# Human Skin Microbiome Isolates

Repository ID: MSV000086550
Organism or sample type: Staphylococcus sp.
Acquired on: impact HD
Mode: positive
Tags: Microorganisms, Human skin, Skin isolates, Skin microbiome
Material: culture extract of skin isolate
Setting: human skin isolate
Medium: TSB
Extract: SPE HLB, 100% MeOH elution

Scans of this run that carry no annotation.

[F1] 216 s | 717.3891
245.0983   100 | 409.2021   58 | 583.3231   56 | 508.2739   52 | 381.2061   28 | 584.3260   22 | 169.1120   21 | 455.2607   18 | 310.1290   18 | 607.3450   17

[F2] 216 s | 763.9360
360.1835   100 | 707.3931   56 | 707.8942   47 | 763.9367   36 | 263.1251   26 | 211.1262   25 | 361.1869   23 | 183.1292   22 | 708.3954   22 | 708.8961   7

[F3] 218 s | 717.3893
245.0981   100 | 409.2017   54 | 508.2736   47 | 583.3238   45 | 381.2057   25 | 189.0674   21 | 584.3221   20 | 169.1123   19 | 455.2617   15 | 509.2758   14

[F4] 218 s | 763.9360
360.1833   100 | 707.3928   58 | 707.8942   49 | 763.9351   37 | 211.1263   26 | 263.1252   26 | 361.1857   25 | 708.3951   24 | 183.1289   22 | 708.8959   7

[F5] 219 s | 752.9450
360.1835   100 | 263.1252   33 | 361.1866   25 | 751.4388   6 | 264.1288   5 | 638.3515   4 | 362.1897   4 | 459.2550   3 | 195.0938   3 | 211.1263   3

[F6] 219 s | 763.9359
360.1833   100 | 707.3931   59 | 707.8940   49 | 763.9355   28 | 263.1253   28 | 183.1288   25 | 708.3945   24 | 361.1861   24 | 211.1264   23 | 189.0670   12

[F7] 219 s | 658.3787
245.0988   100 | 583.3228   38 | 342.1724   24 | 455.2613   21 | 584.3260   14 | 246.1021   11 | 472.2877   11 | 70.0307   10 | 169.1122   9 | 427.2649   9

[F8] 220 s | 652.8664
409.2021   100 | 508.2739   76 | 583.3231   67 | 381.2063   52 | 455.2612   44 | 169.1122   44 | 342.1721   39 | 116.0429   38 | 310.1290   35 | 584.3258   25

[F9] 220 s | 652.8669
409.2021   100 | 508.2735   73 | 583.3226   67 | 381.2060   56 | 169.1122   55 | 342.1725   44 | 455.2607   43 | 116.0431   40 | 310.1285   39 | 584.3255   25

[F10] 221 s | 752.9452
360.1834   100 | 263.1255   32 | 361.1868   25 | 751.4382   5 | 264.1286   5 | 638.3510   4 | 211.1265   4 | 459.2561   4 | 362.1894   3 | 195.0939   3

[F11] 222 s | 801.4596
437.1980   100 | 342.2294   76 | 169.1122   74 | 409.2021   62 | 338.1258   52 | 211.1259   37 | 550.2858   36 | 183.1290   33 | 438.2001   24 | 607.3095   19

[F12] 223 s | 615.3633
116.0431   100 | 342.1721   97 | 583.3220   83 | 455.2615   60 | 120.0536   51 | 227.0867   50 | 70.0305   37 | 245.1129   36 | 211.1268   36 | 169.1117   36

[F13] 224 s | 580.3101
169.1121   100 | 86.0647   84 | 231.1544   58 | 70.0305   33 | 424.2088   31 | 500.2829   29 | 195.0577   26 | 118.0590   25 | 338.1245   24 | 197.1099   23

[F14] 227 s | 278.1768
191.0659   100 | 233.1160   81 | 218.0917   69 | 117.0424   62 | 105.0406   55 | 205.0824   54 | 91.0231   47 | 278.1769   39 | 155.0624   39 | 179.0646   37

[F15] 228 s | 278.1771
191.0658   100 | 233.1162   83 | 218.0915   69 | 117.0423   65 | 205.0824   55 | 105.0407   54 | 91.0231   44 | 278.1768   40 | 155.0623   39 | 179.0644   35

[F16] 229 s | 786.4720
231.1539   100 | 441.3019   60 | 211.1262   48 | 183.1285   47 | 478.2617   40 | 86.0647   38 | 393.2441   36 | 421.2385   30 | 566.3173   28 | 280.1527   25

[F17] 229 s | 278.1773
191.0660   100 | 233.1162   69 | 218.0917   65 | 117.0424   64 | 105.0408   58 | 205.0825   53 | 91.0231   50 | 179.0645   38 | 155.0626   35 | 203.0675   32

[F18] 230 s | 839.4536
508.2739   100 | 409.2019   77 | 583.3225   46 | 607.3444   44 | 489.2346   31 | 381.2059   30 | 509.2773   29 | 480.2776   24 | 227.0862   19 | 584.3260   19

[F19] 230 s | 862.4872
862.4853   100 | 858.9294   55 | 859.4307   41 | 859.9305   20 | 858.4249   11 | 409.2026   10 | 860.4283   9 | 508.2739   7 | 860.9297   6 | 169.1119   6

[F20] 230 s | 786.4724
189.0676   100 | 231.1534   68 | 360.1832   67 | 211.1272   59 | 86.0640   56 | 707.3929   41 | 183.1293   40 | 441.3025   39 | 263.1255   32 | 478.2657   30

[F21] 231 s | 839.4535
508.2740   100 | 409.2021   89 | 583.3229   54 | 607.3442   43 | 381.2052   38 | 489.2350   35 | 509.2768   31 | 227.0862   28 | 480.2773   24 | 169.1122   23

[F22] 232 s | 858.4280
858.4274   100 | 409.2016   33 | 169.1129   23 | 437.1992   22 | 189.0664   21 | 508.2740   18 | 231.1543   14 | 360.1827   14 | 211.1254   14 | 856.4459   13

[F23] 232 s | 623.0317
623.0318   100 | 540.0042   93 | 477.9860   32 | 558.0160   29 | 393.9640   20 | 475.9893   19 | 189.0671   19 | 455.9824   17 | 413.9722   12 | 415.9664   10

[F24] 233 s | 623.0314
623.0317   100 | 540.0035   95 | 477.9856   39 | 558.0153   33 | 393.9637   25 | 475.9904   22 | 455.9826   21 | 189.0671   20 | 415.9663   16 | 413.9707   14

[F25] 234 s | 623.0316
623.0308   100 | 540.0033   98 | 558.0141   35 | 477.9856   32 | 393.9634   24 | 475.9900   22 | 455.9830   19 | 413.9706   14 | 415.9677   12 | 331.9432   11

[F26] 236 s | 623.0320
540.0037   100 | 623.0318   90 | 477.9855   36 | 558.0153   33 | 393.9636   22 | 475.9899   21 | 455.9830   20 | 415.9660   16 | 413.9705   14 | 331.9443   11

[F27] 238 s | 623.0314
623.0312   100 | 540.0038   93 | 477.9850   39 | 558.0144   32 | 475.9901   25 | 393.9635   23 | 455.9835   20 | 189.0673   19 | 413.9707   17 | 415.9669   15

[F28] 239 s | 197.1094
154.0507   100 | 124.0853   61 | 98.0292   57 | 197.1097   33 | 169.1106   33 | 70.0301   26 | 100.0456   17 | 141.1152   14 | 72.0478   13 | 111.9984   9

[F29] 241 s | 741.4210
283.0953   100 | 380.1531   90 | 255.0984   55 | 493.2403   26 | 381.1558   22 | 284.0988   18 | 227.1016   12 | 465.2455   10 | 494.2442   9 | 256.1020   9

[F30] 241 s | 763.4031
763.4021   100 | 463.2841   18 | 664.3334   15 | 745.3934   9 | 646.3231   7 | 746.3958   5 | 665.3329   5 | 189.0663   5 | 464.2876   4 | 364.2112   4

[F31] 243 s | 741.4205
283.0948   100 | 380.1521   87 | 255.0978   49 | 381.1556   21 | 284.0989   17 | 493.2403   16 | 86.0648   15 | 120.0533   14 | 465.2448   11 | 231.1535   11

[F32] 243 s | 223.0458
208.9936   100 | 190.9815   70 | 207.0143   61 | 210.9904   22 | 209.9946   14 | 151.0011   10 | 169.0123   9 | 196.9552   9 | 130.9748   9 | 208.0134   8

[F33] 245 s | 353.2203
353.2190   100 | 208.0941   30 | 254.1026   29 | 351.2053   29 | 193.0776   21 | 259.1518   13 | 335.2129   13 | 130.9762   12 | 148.9882   9 | 120.0523   8

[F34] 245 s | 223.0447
208.9934   100 | 207.0137   71 | 190.9814   60 | 209.9948   21 | 210.9908   20 | 192.9790   19 | 208.0141   17 | 214.9701   16 | 166.9637   15 | 196.9567   14

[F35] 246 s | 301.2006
133.0351   100 | 186.1652   71 | 95.0551   54 | 87.0235   39 | 116.0064   30 | 88.0078   19 | 73.9899   15 | 109.0723   15 | 151.1243   13 | 81.0376   11

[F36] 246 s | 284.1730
186.1647   100 | 95.0554   51 | 98.9769   36 | 109.0722   15 | 88.0073   15 | 97.9961   10 | 88.0440   9 | 187.1708   8 | 81.0370   8 | 116.0051   8

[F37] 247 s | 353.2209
353.2202   100 | 351.2051   32 | 208.0948   12 | 254.1003   9 | 335.2116   7 | 185.1131   4 | 130.9742   4 | 181.0746   3 | 259.1531   3 | 148.9866   3

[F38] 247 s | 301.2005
133.0351   100 | 186.1655   74 | 95.0548   66 | 87.0233   50 | 116.0066   31 | 88.0078   25 | 73.9896   19 | 109.0728   16 | 151.1244   10 | 187.1688   9

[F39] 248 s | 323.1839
155.0193   100 | 323.1826   49 | 137.9912   16 | 313.1679   13 | 306.1552   9 | 295.1582   9 | 260.1423   5 | 170.9877   4 | 156.0234   4 | 314.1744   4

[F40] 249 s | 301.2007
133.0353   100 | 186.1655   86 | 95.0546   62 | 113.0311   56 | 87.0239   52 | 88.0073   28 | 116.0062   25 | 109.0729   20 | 85.0685   16 | 98.9769   13

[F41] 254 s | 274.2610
274.2613   100 | 256.2505   19 | 106.0571   12 | 88.0442   8 | 102.0621   6 | 257.2515   4 | 105.0422   3 | 148.9875   3 | 230.2302   2 | 130.9745   2

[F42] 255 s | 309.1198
309.1194   100 | 115.0084   18 | 307.1762   8 | 219.0938   7 | 137.0337   5 | 99.0508   5

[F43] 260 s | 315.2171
133.0353   100 | 200.1821   86 | 87.0235   47 | 116.0063   34 | 109.0730   32 | 95.0547   27 | 88.0079   25 | 73.9898   17 | 201.1839   10 | 298.1877   9

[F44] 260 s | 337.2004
335.2104   100 | 155.0183   57 | 337.1985   36 | 137.9914   10 | 320.1747   9 | 327.1865   8 | 130.9754   7 | 84.0487   6 | 317.1971   5 | 277.1667   5

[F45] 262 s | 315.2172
133.0352   100 | 200.1815   69 | 87.0236   41 | 95.0547   33 | 116.0071   30 | 109.0724   29 | 88.0078   16 | 73.9895   15 | 121.0746   14 | 205.0189   12

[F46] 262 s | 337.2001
335.2089   100 | 155.0193   59 | 337.2030   18 | 130.9742   11 | 148.9894   10 | 320.1716   8 | 137.9935   6 | 317.1947   5 | 156.0200   5 | 205.0151   4

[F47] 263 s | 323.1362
323.1348   100 | 251.1114   14 | 148.9893   7 | 321.1952   5 | 246.9652   4 | 130.9754   3 | 98.9544   3 | 205.0227   3 | 134.9980   3 | 187.0087   3

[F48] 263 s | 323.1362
323.1373   100 | 251.1105   19 | 130.9753   11 | 228.9573   4 | 321.1927   4 | 205.0239   4 | 148.9901   4 | 167.0037   3 | 145.0244   3 | 252.1149   3

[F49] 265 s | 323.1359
323.1357   100 | 251.1095   29 | 252.1138   4 | 167.0025   3 | 233.0156   3 | 223.0305   3 | 246.9628   3 | 193.0669   2 | 130.9744   2 | 148.9855   2

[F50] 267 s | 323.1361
323.1366   100 | 251.1108   51 | 148.9882   11 | 130.9763   8 | 252.1127   8 | 233.0158   6 | 187.0064   5 | 259.0718   4 | 246.9687   3 | 167.0074   3

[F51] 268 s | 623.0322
540.0037   100 | 623.0318   92 | 477.9846   40 | 558.0153   33 | 393.9641   23 | 475.9892   23 | 455.9828   20 | 413.9702   16 | 415.9661   15 | 331.9438   12

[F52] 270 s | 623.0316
540.0036   100 | 623.0313   99 | 477.9856   40 | 558.0150   35 | 393.9643   24 | 475.9887   23 | 455.9825   20 | 413.9700   15 | 415.9661   15 | 331.9431   13

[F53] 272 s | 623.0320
540.0035   100 | 623.0316   99 | 477.9848   36 | 558.0143   32 | 393.9636   23 | 475.9892   23 | 455.9840   19 | 415.9666   15 | 413.9711   13 | 331.9438   12

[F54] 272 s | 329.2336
133.0352   100 | 214.1987   68 | 87.0234   36 | 109.0720   19 | 116.0063   18 | 88.0075   17 | 215.2027   14 | 123.0900   14 | 95.0548   12 | 312.2042   11

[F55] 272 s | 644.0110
437.1872   100 | 644.0091   31 | 438.1935   25 | 312.2068   14 | 391.1968   9 | 298.2299   9 | 329.2325   9 | 351.2159   9 | 133.0361   6 | 263.1237   6

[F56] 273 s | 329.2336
133.0353   100 | 214.1988   61 | 87.0238   45 | 116.0069   24 | 88.0080   24 | 95.0550   19 | 109.0726   18 | 73.9898   16 | 123.0895   13 | 81.0375   10

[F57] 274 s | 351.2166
155.0197   100 | 351.2162   74 | 177.0692   13 | 137.9916   11 | 342.2031   10 | 317.1515   10 | 334.1862   9 | 156.0226   8 | 341.1998   8 | 323.1951   6

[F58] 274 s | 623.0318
540.0040   100 | 623.0313   97 | 558.0146   35 | 477.9853   34 | 475.9902   22 | 393.9640   22 | 455.9831   19 | 331.9442   13 | 415.9663   13 | 413.9691   12

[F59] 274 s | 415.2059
119.0581   100 | 120.0617   12 | 135.0554   12 | 107.0566   10 | 91.0233   4 | 323.1892   3 | 375.1950   3 | 314.1917   2 | 103.0244   2 | 136.0577   2

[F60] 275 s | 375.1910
375.1909   100 | 358.1878   85 | 343.1638   51 | 359.1908   23 | 211.0608   18 | 344.1670   14 | 319.1260   10 | 179.0317   6 | 360.1877   6 | 302.1223   5
